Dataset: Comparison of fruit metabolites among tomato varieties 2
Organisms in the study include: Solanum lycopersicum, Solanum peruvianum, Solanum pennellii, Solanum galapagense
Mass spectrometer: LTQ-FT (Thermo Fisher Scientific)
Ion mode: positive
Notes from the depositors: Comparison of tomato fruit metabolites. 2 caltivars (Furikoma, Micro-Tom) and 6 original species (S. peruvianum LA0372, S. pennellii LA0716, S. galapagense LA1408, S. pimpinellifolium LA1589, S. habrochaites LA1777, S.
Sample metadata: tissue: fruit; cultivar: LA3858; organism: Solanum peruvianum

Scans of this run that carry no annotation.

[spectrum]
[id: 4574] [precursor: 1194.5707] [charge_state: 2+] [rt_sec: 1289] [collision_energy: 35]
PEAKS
- 504.365 17.9
- 666.398 25.9
- 774.344 16.7
- 804.363 30.8
- 828.252 18.1
- 855.394 19.1
- 885.491 91.1
- 936.631 18.8
- 966.400 64.4
- 1032.573 30.1
- 1047.520 29.7
- 1104.412 17.7
- 1113.471 100.0
- 1128.529 27.4
- 1176.539 18.7
- 1266.452 25.5
- 1560.494 21.9
- 1722.572 29.7

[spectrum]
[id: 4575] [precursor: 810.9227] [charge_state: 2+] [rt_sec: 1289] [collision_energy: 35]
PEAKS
- 308.182 5.4
- 665.837 12.0
- 666.564 10.6
- 680.077 82.7
- 680.976 6.7
- 722.358 14.3
- 723.024 14.4
- 727.658 11.0
- 736.302 91.6
- 736.978 100.0
- 788.119 36.5
- 788.913 5.1
- 793.541 10.8
- 801.773 8.1
- 1065.381 11.4
- 1164.501 30.7
- 1165.494 17.0
- 1221.481 14.3

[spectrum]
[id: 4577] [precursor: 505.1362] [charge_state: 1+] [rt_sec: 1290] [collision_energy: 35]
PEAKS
- 383.183 5.1
- 412.358 8.8
- 430.375 100.0
- 431.387 16.5
- 444.374 9.4
- 445.275 3.8
- 486.338 7.0

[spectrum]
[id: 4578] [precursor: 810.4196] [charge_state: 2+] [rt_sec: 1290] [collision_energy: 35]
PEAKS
- 665.975 9.8
- 680.042 44.4
- 680.981 4.4
- 722.590 13.6
- 727.604 3.3
- 728.387 2.8
- 736.557 100.0
- 737.495 6.6
- 788.088 17.5
- 788.918 2.8
- 793.483 5.4
- 994.386 3.4
- 1065.453 9.3
- 1066.463 4.4
- 1164.508 15.0
- 1165.500 8.5
- 1221.510 6.3
- 1222.551 4.7

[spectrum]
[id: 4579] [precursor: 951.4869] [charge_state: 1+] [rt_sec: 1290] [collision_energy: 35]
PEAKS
- 319.247 5.2
- 606.413 7.7
- 652.389 4.3
- 694.143 9.3
- 716.433 4.6
- 722.058 5.4
- 732.947 5.6
- 751.750 16.4
- 753.226 6.9
- 772.933 6.6
- 780.609 6.4
- 795.347 14.1
- 829.312 5.0
- 889.303 12.7
- 890.416 10.0
- 891.476 100.0
- 919.221 5.4
- 933.169 10.3

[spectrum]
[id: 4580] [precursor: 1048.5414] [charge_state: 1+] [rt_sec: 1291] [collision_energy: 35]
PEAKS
- 394.409 11.8
- 412.344 29.9
- 430.368 31.1
- 435.236 3.8
- 556.462 4.2
- 574.362 23.4
- 592.442 27.1
- 736.419 4.2
- 754.355 7.7
- 868.440 4.2
- 886.508 10.8
- 898.257 10.1
- 916.510 29.3
- 1001.466 3.5
- 1012.584 3.6
- 1029.761 4.8
- 1030.378 100.0
- 1031.395 4.7

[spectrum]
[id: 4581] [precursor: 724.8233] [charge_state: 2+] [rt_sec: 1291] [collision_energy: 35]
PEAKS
- 255.277 4.5
- 273.349 7.0
- 306.313 6.1
- 330.418 3.2
- 544.691 6.1
- 553.401 3.4
- 560.205 4.0
- 561.254 3.6
- 562.038 3.7
- 570.555 3.1
- 573.271 9.6
- 644.044 9.8
- 681.377 4.7
- 690.557 4.8
- 694.395 6.1
- 706.387 100.0
- 707.407 45.7
- 847.206 3.7

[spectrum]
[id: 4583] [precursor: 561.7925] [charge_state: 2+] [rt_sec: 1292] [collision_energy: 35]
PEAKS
- 398.840 70.4
- 399.530 24.9
- 400.319 16.6
- 435.122 12.2
- 468.711 14.0
- 474.602 67.2
- 508.164 27.9
- 533.357 100.0
- 540.645 14.7
- 541.283 34.6
- 543.235 43.8
- 544.302 30.2
- 549.228 14.0
- 553.525 14.3
- 659.759 11.8
- 712.046 12.9
- 775.872 25.9
- 856.532 12.9

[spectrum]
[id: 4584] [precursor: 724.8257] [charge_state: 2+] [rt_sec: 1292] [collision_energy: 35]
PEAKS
- 288.376 4.1
- 306.356 11.0
- 361.302 5.0
- 400.297 3.8
- 559.216 3.9
- 560.522 4.1
- 562.276 15.0
- 563.283 4.2
- 573.244 21.3
- 585.425 5.6
- 599.221 4.8
- 663.614 5.3
- 664.378 3.7
- 679.024 4.0
- 688.670 8.0
- 706.450 100.0
- 707.390 25.8
- 794.611 5.7

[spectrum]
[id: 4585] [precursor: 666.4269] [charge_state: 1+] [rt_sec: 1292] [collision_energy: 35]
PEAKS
- 545.306 6.0
- 574.394 11.9
- 592.350 100.0
- 606.346 2.7
- 648.346 7.7

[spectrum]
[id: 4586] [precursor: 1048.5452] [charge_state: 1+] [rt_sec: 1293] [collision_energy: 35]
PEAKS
- 394.404 11.4
- 412.286 40.1
- 430.429 39.4
- 435.199 8.0
- 442.487 3.4
- 574.443 19.8
- 592.425 35.3
- 736.574 6.4
- 754.468 13.9
- 868.266 5.5
- 886.499 13.3
- 898.477 11.4
- 916.419 31.1
- 1001.383 6.1
- 1012.458 6.0
- 1029.713 10.2
- 1030.415 100.0
- 1031.525 3.5

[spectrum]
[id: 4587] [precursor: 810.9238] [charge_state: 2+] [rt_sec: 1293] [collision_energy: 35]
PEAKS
- 666.013 21.0
- 679.846 52.8
- 680.490 35.6
- 722.697 24.0
- 728.030 5.3
- 736.355 100.0
- 737.013 72.2
- 788.201 26.2
- 793.188 10.2
- 794.023 5.8
- 994.389 6.9
- 995.531 4.4
- 1065.503 7.5
- 1066.493 4.8
- 1164.507 21.5
- 1165.586 13.0
- 1221.549 9.3
- 1222.521 6.5

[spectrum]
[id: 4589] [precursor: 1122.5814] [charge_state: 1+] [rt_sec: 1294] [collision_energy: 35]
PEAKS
- 1001.391 2.9
- 1030.451 10.0
- 1048.396 100.0
- 1104.409 7.5

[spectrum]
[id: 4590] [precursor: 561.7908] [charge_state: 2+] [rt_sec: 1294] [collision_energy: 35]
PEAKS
- 255.070 19.5
- 286.367 26.4
- 381.291 25.9
- 399.371 61.2
- 400.478 26.7
- 426.280 18.6
- 428.130 23.0
- 442.444 20.7
- 465.891 40.1
- 474.626 100.0
- 476.888 30.9
- 511.462 19.2
- 531.397 39.1
- 533.389 74.4
- 543.266 44.1
- 544.359 22.4
- 711.026 25.5
- 856.804 25.5

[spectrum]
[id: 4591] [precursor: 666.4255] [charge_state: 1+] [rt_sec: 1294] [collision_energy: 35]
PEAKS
- 545.249 5.7
- 574.376 10.8
- 592.415 100.0
- 606.394 3.7
- 648.331 8.9

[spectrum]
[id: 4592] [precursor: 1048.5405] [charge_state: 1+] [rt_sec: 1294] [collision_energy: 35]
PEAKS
- 394.386 6.2
- 412.302 21.5
- 430.370 27.4
- 435.165 10.8
- 574.372 18.7
- 592.363 20.0
- 724.538 3.8
- 736.331 3.2
- 754.336 5.3
- 868.516 3.2
- 885.865 4.6
- 886.512 8.8
- 898.413 6.1
- 916.502 23.2
- 1001.389 3.4
- 1012.501 25.0
- 1030.366 100.0
- 1031.539 5.0

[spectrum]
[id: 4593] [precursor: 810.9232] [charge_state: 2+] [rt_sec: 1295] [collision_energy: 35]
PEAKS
- 456.302 2.5
- 666.086 16.2
- 680.061 54.3
- 680.969 4.4
- 722.719 12.8
- 727.534 3.6
- 736.545 100.0
- 737.403 9.0
- 788.097 20.1
- 789.044 2.1
- 793.581 5.2
- 994.449 4.5
- 1065.433 7.9
- 1066.505 4.1
- 1164.529 16.0
- 1165.509 10.4
- 1221.554 8.0
- 1222.558 4.2

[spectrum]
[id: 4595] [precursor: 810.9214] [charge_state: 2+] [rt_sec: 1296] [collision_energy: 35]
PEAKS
- 665.795 6.9
- 666.442 6.6
- 679.810 33.6
- 680.465 28.9
- 722.400 6.9
- 723.142 7.9
- 728.122 4.7
- 736.527 100.0
- 737.406 13.5
- 788.031 16.3
- 793.240 9.8
- 994.522 4.0
- 1065.462 6.9
- 1066.477 3.9
- 1164.575 18.0
- 1165.544 11.1
- 1221.496 7.4
- 1222.433 5.8

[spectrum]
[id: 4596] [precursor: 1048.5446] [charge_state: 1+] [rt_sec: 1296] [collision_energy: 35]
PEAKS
- 394.351 7.1
- 412.285 28.8
- 430.449 31.0
- 435.268 5.3
- 574.410 19.2
- 592.349 22.0
- 724.612 3.1
- 754.380 7.2
- 868.281 3.8
- 885.828 2.9
- 886.583 11.9
- 898.350 4.9
- 916.412 24.2
- 1001.322 2.9
- 1012.474 50.0
- 1029.809 10.4
- 1030.415 100.0
- 1031.333 7.0

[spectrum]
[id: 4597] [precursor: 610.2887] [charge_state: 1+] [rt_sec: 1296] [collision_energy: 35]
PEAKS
- 195.082 13.1
- 196.202 6.2
- 236.137 7.9
- 365.238 7.5
- 366.214 12.8
- 368.273 6.7
- 369.210 10.3
- 397.269 48.7
- 398.281 100.0
- 435.427 5.4
- 436.226 8.7
- 437.165 12.9
- 448.207 50.0
- 449.202 96.9
- 578.263 39.3
- 591.424 13.6
- 592.439 12.8
- 593.347 4.8

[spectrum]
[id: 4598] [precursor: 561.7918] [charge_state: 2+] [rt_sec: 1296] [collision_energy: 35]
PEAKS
- 245.133 11.7
- 255.166 38.8
- 256.883 14.4
- 314.218 19.0
- 361.070 22.8
- 381.302 33.6
- 398.436 17.0
- 399.331 48.7
- 400.221 45.8
- 431.544 14.8
- 464.976 18.4
- 474.742 100.0
- 495.705 13.4
- 506.131 23.0
- 533.411 41.3
- 543.260 54.2
- 544.223 61.6
- 548.780 12.3

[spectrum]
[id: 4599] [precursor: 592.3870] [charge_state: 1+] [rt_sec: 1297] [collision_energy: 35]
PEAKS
- 255.262 11.9
- 273.218 3.3
- 435.220 19.2
- 546.372 2.2
- 556.435 5.1
- 574.277 100.0
- 575.352 2.8

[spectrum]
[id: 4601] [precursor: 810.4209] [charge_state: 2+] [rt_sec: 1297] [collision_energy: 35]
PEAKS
- 308.152 2.9
- 666.071 11.6
- 680.020 43.2
- 680.881 6.1
- 722.628 11.4
- 728.166 4.8
- 736.571 100.0
- 737.429 7.4
- 787.759 4.5
- 788.459 11.2
- 793.362 7.0
- 801.542 3.2
- 994.400 4.7
- 1065.491 6.9
- 1164.488 14.4
- 1165.534 10.2
- 1221.529 6.4
- 1222.575 3.8

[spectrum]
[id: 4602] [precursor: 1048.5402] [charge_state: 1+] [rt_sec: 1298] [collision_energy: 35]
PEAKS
- 394.290 3.4
- 412.363 29.5
- 430.367 24.6
- 435.119 3.8
- 573.836 2.4
- 574.515 13.3
- 592.453 20.5
- 736.474 2.8
- 754.430 4.7
- 868.473 4.5
- 885.838 4.6
- 886.464 11.0
- 898.411 4.5
- 916.556 15.9
- 1012.531 60.9
- 1030.360 100.0
- 1031.410 2.7

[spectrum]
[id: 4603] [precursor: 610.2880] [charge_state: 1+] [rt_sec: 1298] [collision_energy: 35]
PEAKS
- 195.117 14.3
- 196.146 7.4
- 236.209 5.1
- 237.205 4.1
- 365.202 7.9
- 366.230 14.3
- 368.391 4.6
- 369.280 7.1
- 397.257 46.9
- 398.278 100.0
- 435.189 3.7
- 436.246 5.8
- 437.292 11.6
- 448.202 41.2
- 449.232 94.5
- 578.274 40.4
- 592.353 9.4
- 593.270 4.8

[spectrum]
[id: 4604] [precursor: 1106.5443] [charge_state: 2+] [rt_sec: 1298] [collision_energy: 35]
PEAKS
- 490.302 15.2
- 590.506 16.8
- 620.451 34.5
- 650.505 47.7
- 731.470 15.5
- 767.533 27.4
- 797.456 46.7
- 848.571 63.9
- 878.294 100.0
- 878.924 46.6
- 959.447 23.6
- 1025.353 41.0
- 1026.012 23.4
- 1040.526 19.7
- 1046.333 33.3
- 1076.588 20.8
- 1560.558 15.7
- 1755.669 20.8

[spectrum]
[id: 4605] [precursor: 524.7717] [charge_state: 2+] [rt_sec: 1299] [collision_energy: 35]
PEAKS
- 362.268 38.3
- 375.065 14.9
- 402.896 11.4
- 409.622 14.3
- 419.239 14.6
- 435.130 13.5
- 449.394 15.5
- 451.091 17.5
- 456.274 12.2
- 459.904 14.8
- 488.392 16.6
- 489.323 9.4
- 493.404 9.1
- 497.278 9.9
- 506.250 100.0
- 507.324 25.9
- 544.591 13.7
- 619.040 12.4

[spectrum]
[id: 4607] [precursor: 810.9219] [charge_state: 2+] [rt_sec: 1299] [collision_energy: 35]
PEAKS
- 666.040 15.0
- 680.055 52.1
- 680.971 4.4
- 722.566 11.4
- 727.252 3.0
- 728.128 4.9
- 736.580 100.0
- 737.417 11.9
- 788.196 19.7
- 793.170 5.9
- 801.557 3.3
- 994.425 4.3
- 1065.454 7.5
- 1066.496 3.6
- 1164.492 17.5
- 1165.530 11.4
- 1221.436 6.3
- 1222.477 5.5

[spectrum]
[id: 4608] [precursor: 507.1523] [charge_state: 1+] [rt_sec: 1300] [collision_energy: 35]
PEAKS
- 163.143 30.2
- 247.063 13.8
- 272.834 15.7
- 280.139 13.2
- 281.161 16.2
- 307.366 18.8
- 325.014 22.2
- 341.724 39.7
- 345.127 15.2
- 348.717 17.1
- 383.147 13.3
- 432.379 19.5
- 446.019 14.3
- 446.697 26.6
- 469.724 12.6
- 488.189 16.9
- 489.337 100.0
- 498.126 51.1

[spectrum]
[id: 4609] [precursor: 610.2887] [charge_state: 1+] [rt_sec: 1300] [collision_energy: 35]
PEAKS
- 192.242 3.8
- 195.049 13.3
- 196.108 7.3
- 236.172 7.5
- 237.281 4.8
- 365.147 6.2
- 366.330 17.2
- 368.354 7.2
- 369.373 11.1
- 397.348 50.0
- 398.273 100.0
- 436.199 9.5
- 437.260 12.0
- 448.249 50.7
- 449.284 100.0
- 578.355 39.6
- 592.307 7.9
- 593.247 5.0

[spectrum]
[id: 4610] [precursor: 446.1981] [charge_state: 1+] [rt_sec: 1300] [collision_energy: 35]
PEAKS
- 299.168 100.0
- 317.045 4.0
- 325.124 2.3
- 353.150 2.1
- 428.183 10.0

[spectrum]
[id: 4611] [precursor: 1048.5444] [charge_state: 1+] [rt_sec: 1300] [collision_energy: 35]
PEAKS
- 394.367 3.9
- 412.356 24.8
- 430.449 30.1
- 435.323 6.6
- 442.451 4.5
- 574.406 15.6
- 592.378 22.8
- 736.211 6.2
- 754.389 6.7
- 868.406 2.4
- 886.440 11.4
- 916.415 17.4
- 988.579 2.7
- 1012.414 26.9
- 1020.720 2.7
- 1030.428 100.0
- 1031.662 5.0

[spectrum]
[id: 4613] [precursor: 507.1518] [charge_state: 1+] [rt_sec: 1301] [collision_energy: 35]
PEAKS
- 162.932 19.2
- 166.191 13.3
- 264.991 22.8
- 279.268 21.8
- 296.253 16.3
- 325.078 14.0
- 342.245 33.7
- 361.699 13.8
- 376.260 8.4
- 432.245 34.8
- 437.479 8.6
- 446.048 9.6
- 462.372 11.7
- 470.421 8.3
- 471.280 42.7
- 486.659 11.2
- 489.102 100.0
- 497.761 31.2

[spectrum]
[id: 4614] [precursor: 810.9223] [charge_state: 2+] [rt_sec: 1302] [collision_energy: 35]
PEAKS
- 665.775 14.9
- 666.617 16.0
- 679.828 46.5
- 680.458 48.6
- 722.454 13.6
- 723.197 11.0
- 727.753 9.4
- 736.316 100.0
- 736.945 88.2
- 788.125 35.1
- 792.757 8.2
- 793.601 12.2
- 994.379 9.2
- 1065.372 13.1
- 1066.405 8.4
- 1164.457 29.6
- 1165.563 19.7
- 1221.426 12.9

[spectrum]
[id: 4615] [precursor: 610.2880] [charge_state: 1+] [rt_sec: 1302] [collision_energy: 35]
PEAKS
- 174.020 3.0
- 195.177 12.1
- 196.044 6.8
- 236.209 6.4
- 237.181 4.5
- 365.213 5.9
- 366.231 10.4
- 368.033 9.8
- 369.176 10.8
- 397.253 51.7
- 398.285 100.0
- 436.223 5.8
- 437.163 9.7
- 448.165 45.8
- 449.176 93.2
- 578.260 38.9
- 592.038 4.6
- 593.332 3.6

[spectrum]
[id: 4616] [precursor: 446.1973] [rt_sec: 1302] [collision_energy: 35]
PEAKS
- 299.120 100.0
- 317.097 5.6
- 325.075 2.9
- 352.994 2.6
- 428.141 10.8

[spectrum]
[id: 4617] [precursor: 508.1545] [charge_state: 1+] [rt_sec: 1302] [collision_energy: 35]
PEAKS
- 163.062 12.7
- 262.081 11.9
- 264.178 8.0
- 308.356 9.5
- 322.720 6.8
- 336.930 8.4
- 346.102 14.4
- 355.371 6.7
- 361.225 8.0
- 375.882 7.3
- 379.382 13.8
- 385.369 11.0
- 426.802 10.7
- 472.449 18.8
- 476.950 10.0
- 490.196 100.0
- 491.942 9.7
- 499.265 14.7

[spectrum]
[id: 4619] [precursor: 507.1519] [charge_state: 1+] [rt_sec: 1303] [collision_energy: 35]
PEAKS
- 208.239 21.9
- 212.907 15.6
- 254.257 7.9
- 265.007 18.5
- 309.145 7.9
- 325.210 35.3
- 341.118 38.6
- 342.036 34.6
- 345.073 13.2
- 361.208 12.1
- 371.095 10.9
- 385.457 21.9
- 432.443 14.8
- 433.347 14.9
- 452.659 12.0
- 461.131 12.9
- 488.556 23.9
- 489.257 100.0

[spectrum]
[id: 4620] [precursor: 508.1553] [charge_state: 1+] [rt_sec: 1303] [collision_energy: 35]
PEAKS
- 246.169 8.0
- 260.726 11.2
- 265.298 9.5
- 296.128 13.7
- 309.888 8.3
- 325.667 11.1
- 353.271 10.3
- 362.091 9.9
- 367.240 12.5
- 395.019 11.8
- 418.198 9.3
- 426.661 23.0
- 433.748 9.1
- 444.409 16.6
- 454.064 30.2
- 476.061 21.9
- 490.066 100.0
- 491.475 7.7

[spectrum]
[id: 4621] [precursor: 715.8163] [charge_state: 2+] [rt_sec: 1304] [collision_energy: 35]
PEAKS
- 288.155 25.0
- 352.066 21.8
- 423.313 25.1
- 509.596 27.5
- 517.164 23.8
- 535.310 34.8
- 544.309 22.0
- 554.133 30.0
- 627.640 43.0
- 669.046 36.7
- 673.389 25.4
- 676.174 22.0
- 684.031 39.0
- 697.216 89.6
- 698.430 34.5
- 742.763 100.0
- 943.358 46.8
- 944.307 22.8

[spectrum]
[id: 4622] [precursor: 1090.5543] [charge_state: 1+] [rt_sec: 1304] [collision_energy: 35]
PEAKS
- 412.458 3.5
- 574.393 2.3
- 898.392 2.4
- 1012.545 2.6
- 1030.406 100.0
- 1072.488 8.7

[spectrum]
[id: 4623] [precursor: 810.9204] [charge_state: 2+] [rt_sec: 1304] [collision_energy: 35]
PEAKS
- 666.006 12.3
- 679.782 27.6
- 680.456 25.9
- 722.634 9.1
- 728.009 4.5
- 736.565 100.0
- 737.366 10.2
- 750.365 2.8
- 788.060 16.7
- 793.031 6.8
- 793.784 4.7
- 994.330 3.9
- 1065.501 8.0
- 1066.585 3.8
- 1164.490 16.7
- 1165.514 8.6
- 1221.545 9.5
- 1222.546 4.0

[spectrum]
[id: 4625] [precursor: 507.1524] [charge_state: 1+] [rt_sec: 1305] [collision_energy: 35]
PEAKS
- 161.125 74.3
- 163.063 52.1
- 251.154 45.8
- 273.902 47.1
- 319.012 68.8
- 325.042 98.4
- 327.177 60.2
- 331.330 78.0
- 333.142 96.6
- 341.318 43.8
- 432.414 67.3
- 433.409 44.6
- 445.528 68.3
- 479.360 79.4
- 487.313 49.0
- 489.212 87.2
- 490.172 77.7
- 497.672 100.0

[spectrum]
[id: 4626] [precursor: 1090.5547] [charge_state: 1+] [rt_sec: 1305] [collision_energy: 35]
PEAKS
- 412.406 3.9
- 574.502 2.1
- 1012.549 2.6
- 1030.463 100.0
- 1072.499 8.8

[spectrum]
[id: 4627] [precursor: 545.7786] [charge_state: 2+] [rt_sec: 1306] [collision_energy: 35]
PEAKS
- 253.300 50.1
- 271.290 51.5
- 366.087 22.2
- 373.381 25.1
- 383.134 71.4
- 384.240 77.2
- 410.408 16.2
- 433.166 18.3
- 475.517 16.4
- 481.526 34.5
- 501.471 32.6
- 509.420 30.2
- 525.367 87.5
- 527.192 52.5
- 528.225 43.2
- 655.534 100.0
- 730.068 16.3
- 736.392 19.7

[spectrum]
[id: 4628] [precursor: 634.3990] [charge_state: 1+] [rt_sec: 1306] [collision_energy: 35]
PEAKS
- 545.346 8.8
- 574.389 100.0
- 616.448 5.0

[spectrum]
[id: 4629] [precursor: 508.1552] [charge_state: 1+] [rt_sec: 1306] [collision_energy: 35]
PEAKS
- 145.129 9.8
- 177.220 12.2
- 182.180 8.9
- 190.151 10.3
- 201.252 10.6
- 310.366 9.0
- 332.224 14.6
- 336.961 19.6
- 345.947 13.6
- 355.190 54.1
- 427.223 15.0
- 433.174 11.6
- 436.042 13.4
- 442.788 9.5
- 460.067 30.3
- 472.173 9.3
- 489.322 20.8
- 490.241 100.0

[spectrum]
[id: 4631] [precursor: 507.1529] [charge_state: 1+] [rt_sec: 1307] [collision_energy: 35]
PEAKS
- 163.097 18.8
- 247.004 20.8
- 255.298 40.0
- 261.039 14.2
- 281.091 10.1
- 342.279 21.0
- 415.091 20.2
- 424.473 19.8
- 426.034 20.6
- 432.709 8.8
- 435.050 22.9
- 448.259 9.1
- 459.304 9.2
- 460.359 14.0
- 461.428 20.8
- 471.265 12.8
- 488.954 100.0
- 490.127 34.4

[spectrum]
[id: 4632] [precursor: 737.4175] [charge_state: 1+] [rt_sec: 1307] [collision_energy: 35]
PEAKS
- 235.193 6.8
- 236.157 76.2
- 250.149 6.4
- 307.301 100.0
- 485.299 22.6
- 502.342 40.4
- 541.341 20.2
- 559.296 34.9
- 719.435 14.3
- 720.414 31.8

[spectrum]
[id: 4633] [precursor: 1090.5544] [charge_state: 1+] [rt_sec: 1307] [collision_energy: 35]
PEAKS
- 412.398 3.9
- 574.464 2.3
- 898.429 2.4
- 1012.525 2.7
- 1030.403 100.0
- 1072.540 9.7

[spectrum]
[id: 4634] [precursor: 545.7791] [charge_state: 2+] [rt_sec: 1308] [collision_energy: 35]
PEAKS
- 253.142 8.5
- 365.211 15.6
- 382.969 8.7
- 384.374 19.9
- 398.042 6.5
- 416.509 8.5
- 433.161 7.8
- 470.501 7.9
- 478.230 6.6
- 497.472 7.6
- 501.681 15.6
- 509.072 6.2
- 525.395 100.0
- 526.218 10.5
- 527.200 17.6
- 528.060 10.7
- 536.511 9.5
- 644.299 6.3

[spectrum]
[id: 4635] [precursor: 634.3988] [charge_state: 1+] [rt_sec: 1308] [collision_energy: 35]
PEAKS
- 433.216 2.1
- 545.194 9.8
- 574.370 100.0
- 616.369 4.8

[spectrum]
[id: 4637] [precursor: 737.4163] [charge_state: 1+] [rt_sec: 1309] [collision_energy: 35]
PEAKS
- 235.202 7.1
- 236.192 78.6
- 237.298 2.4
- 250.262 5.1
- 307.225 100.0
- 308.015 4.5
- 485.244 29.2
- 502.336 41.2
- 541.425 14.6
- 559.356 49.6
- 719.388 18.2
- 720.372 48.1
- 721.360 3.8

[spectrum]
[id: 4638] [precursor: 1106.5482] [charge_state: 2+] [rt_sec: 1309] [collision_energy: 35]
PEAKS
- 430.450 46.2
- 490.402 66.0
- 592.407 37.5
- 652.346 60.9
- 767.481 19.8
- 797.545 35.5
- 848.570 39.7
- 878.573 76.2
- 946.390 17.8
- 1025.568 70.4
- 1044.360 36.8
- 1046.546 21.8
- 1076.658 77.0
- 1266.448 31.5
- 1560.486 100.0
- 1561.556 25.0
- 1722.464 74.5
- 1723.723 22.7

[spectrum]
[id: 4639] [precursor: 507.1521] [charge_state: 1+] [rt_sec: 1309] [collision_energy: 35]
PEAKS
- 245.283 21.7
- 299.879 13.0
- 331.258 31.9
- 337.716 29.8
- 344.961 13.3
- 359.383 18.7
- 375.089 12.0
- 377.011 14.8
- 387.096 18.5
- 407.384 14.4
- 425.297 15.6
- 432.137 20.2
- 433.920 17.8
- 435.391 36.4
- 460.438 25.1
- 461.253 32.9
- 489.060 100.0
- 490.175 24.3

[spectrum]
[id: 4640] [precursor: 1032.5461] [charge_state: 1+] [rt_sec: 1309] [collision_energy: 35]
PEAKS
- 378.360 3.6
- 396.458 7.4
- 414.328 10.5
- 558.457 3.5
- 576.425 11.5
- 870.473 4.2
- 900.503 10.4
- 1014.443 100.0

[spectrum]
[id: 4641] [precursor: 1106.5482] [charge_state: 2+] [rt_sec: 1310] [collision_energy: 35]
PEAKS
- 430.376 25.8
- 490.418 67.7
- 592.364 44.7
- 652.423 68.9
- 797.364 30.0
- 848.480 35.1
- 878.314 73.6
- 946.402 20.9
- 1025.325 50.4
- 1044.502 44.4
- 1046.396 67.5
- 1062.455 34.4
- 1076.499 52.8
- 1206.522 20.3
- 1266.464 37.4
- 1500.575 23.1
- 1560.509 100.0
- 1722.567 73.6

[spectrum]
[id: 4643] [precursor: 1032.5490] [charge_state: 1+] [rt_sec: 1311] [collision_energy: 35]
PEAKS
- 378.426 5.1
- 396.400 7.0
- 414.384 10.5
- 558.470 3.4
- 576.361 10.7
- 870.537 3.8
- 900.552 10.3
- 1014.466 100.0

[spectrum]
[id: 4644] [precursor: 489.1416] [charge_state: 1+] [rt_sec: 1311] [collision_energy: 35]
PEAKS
- 163.073 48.9
- 178.036 15.9
- 251.089 19.1
- 272.212 18.2
- 290.886 15.6
- 314.125 20.2
- 324.977 51.8
- 374.254 15.7
- 385.341 28.9
- 419.374 17.8
- 428.507 92.5
- 429.389 77.1
- 431.307 27.5
- 441.353 15.7
- 461.165 36.8
- 470.376 27.0
- 471.430 100.0
- 473.055 18.5

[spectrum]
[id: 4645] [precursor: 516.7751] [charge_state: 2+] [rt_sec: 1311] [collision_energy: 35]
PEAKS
- 273.322 13.4
- 340.091 15.5
- 342.680 23.6
- 351.432 10.8
- 354.158 17.9
- 359.343 10.9
- 405.629 18.4
- 430.395 21.0
- 439.234 12.9
- 441.817 12.3
- 466.076 26.2
- 470.545 10.9
- 480.078 10.7
- 484.345 19.4
- 498.180 100.0
- 499.236 12.4
- 554.896 14.9
- 707.245 14.6

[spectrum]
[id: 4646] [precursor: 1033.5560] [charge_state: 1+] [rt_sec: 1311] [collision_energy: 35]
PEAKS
- 379.410 2.3
- 396.397 2.9
- 397.356 3.1
- 414.381 4.7
- 415.376 4.3
- 576.432 3.2
- 577.496 7.2
- 871.486 4.8
- 901.005 2.8
- 901.644 7.0
- 1015.469 100.0

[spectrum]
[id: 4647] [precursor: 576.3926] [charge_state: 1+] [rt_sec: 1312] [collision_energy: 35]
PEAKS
- 253.246 6.9
- 271.335 3.1
- 558.364 100.0
- 559.350 4.2

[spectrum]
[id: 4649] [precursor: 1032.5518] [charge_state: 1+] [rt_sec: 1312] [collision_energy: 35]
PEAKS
- 378.439 4.3
- 396.476 6.0
- 414.462 9.4
- 558.322 4.1
- 576.533 9.3
- 870.514 3.9
- 882.536 2.1
- 900.522 9.7
- 1014.447 100.0
- 1015.402 2.1

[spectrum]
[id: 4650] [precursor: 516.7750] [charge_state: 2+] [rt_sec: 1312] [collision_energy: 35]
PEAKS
- 187.197 53.8
- 225.256 40.5
- 252.354 41.7
- 342.252 70.6
- 354.341 49.7
- 355.296 54.3
- 396.079 76.4
- 428.861 56.0
- 430.374 33.2
- 448.439 30.1
- 457.431 34.8
- 470.951 50.8
- 486.014 100.0
- 486.688 47.5
- 499.002 28.2
- 507.938 56.1
- 640.898 50.5
- 708.580 55.3

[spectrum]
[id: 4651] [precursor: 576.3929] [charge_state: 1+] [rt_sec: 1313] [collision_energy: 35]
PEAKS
- 253.280 7.8
- 396.417 2.4
- 558.395 100.0
- 559.491 4.4

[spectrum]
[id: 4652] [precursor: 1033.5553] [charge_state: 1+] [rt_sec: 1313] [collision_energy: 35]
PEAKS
- 379.416 2.3
- 396.422 3.8
- 397.453 3.0
- 414.385 4.6
- 415.465 6.2
- 559.549 2.2
- 576.439 4.7
- 577.493 5.9
- 871.461 3.5
- 901.472 6.3
- 1015.489 100.0

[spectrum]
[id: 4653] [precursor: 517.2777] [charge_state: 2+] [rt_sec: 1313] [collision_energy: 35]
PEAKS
- 164.084 34.7
- 172.251 93.4
- 280.007 64.1
- 286.129 68.2
- 289.225 65.2
- 355.201 93.5
- 378.244 42.3
- 412.389 37.9
- 445.572 38.6
- 451.154 100.0
- 457.208 26.3
- 467.627 20.2
- 474.587 52.0
- 481.402 25.8
- 498.720 37.2
- 499.362 30.7
- 503.117 30.7
- 561.377 40.8

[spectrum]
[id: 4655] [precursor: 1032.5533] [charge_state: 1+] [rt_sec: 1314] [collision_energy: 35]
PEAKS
- 378.358 3.6
- 396.463 5.3
- 414.307 8.4
- 558.512 2.7
- 576.523 9.4
- 870.536 4.3
- 900.595 7.9
- 1014.468 100.0
- 1015.507 2.1

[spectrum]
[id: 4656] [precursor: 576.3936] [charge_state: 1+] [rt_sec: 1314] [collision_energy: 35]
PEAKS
- 253.244 7.1
- 271.317 2.4
- 558.379 100.0
- 559.448 3.9

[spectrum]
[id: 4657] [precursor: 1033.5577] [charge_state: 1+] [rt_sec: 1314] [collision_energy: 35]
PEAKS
- 378.418 2.6
- 379.429 2.1
- 396.357 3.4
- 397.321 3.4
- 414.356 4.8
- 415.438 7.4
- 576.407 3.7
- 577.397 6.5
- 871.522 4.1
- 901.521 9.6
- 1015.499 100.0

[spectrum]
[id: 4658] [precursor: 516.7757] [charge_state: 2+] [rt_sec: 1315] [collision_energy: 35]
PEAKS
- 223.942 16.8
- 239.411 13.0
- 253.326 21.2
- 326.432 16.1
- 336.591 12.2
- 337.205 16.4
- 354.524 39.4
- 356.260 12.2
- 358.220 12.1
- 359.338 21.5
- 377.998 29.4
- 394.183 36.8
- 398.038 18.3
- 414.583 18.7
- 457.244 18.3
- 471.278 21.5
- 487.180 34.4
- 499.270 100.0

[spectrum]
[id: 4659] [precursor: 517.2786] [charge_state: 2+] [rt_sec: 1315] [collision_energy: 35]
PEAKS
- 201.127 20.8
- 203.031 24.4
- 255.336 41.2
- 280.342 37.0
- 327.203 20.1
- 339.339 17.0
- 352.408 20.6
- 354.256 25.4
- 355.538 15.6
- 357.290 22.0
- 372.274 21.5
- 378.417 14.8
- 470.406 18.4
- 472.081 19.3
- 473.556 84.6
- 481.220 38.3
- 499.125 100.0
- 500.103 38.6

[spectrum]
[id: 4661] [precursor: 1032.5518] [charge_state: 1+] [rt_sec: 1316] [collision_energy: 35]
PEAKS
- 396.403 6.4
- 414.358 9.2
- 558.390 2.4
- 576.467 9.9
- 870.510 2.7
- 882.565 2.5
- 900.477 10.9
- 1014.505 100.0

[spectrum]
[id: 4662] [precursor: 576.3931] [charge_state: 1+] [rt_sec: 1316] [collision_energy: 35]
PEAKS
- 253.299 8.8
- 271.233 2.3
- 558.427 100.0
- 559.510 3.3
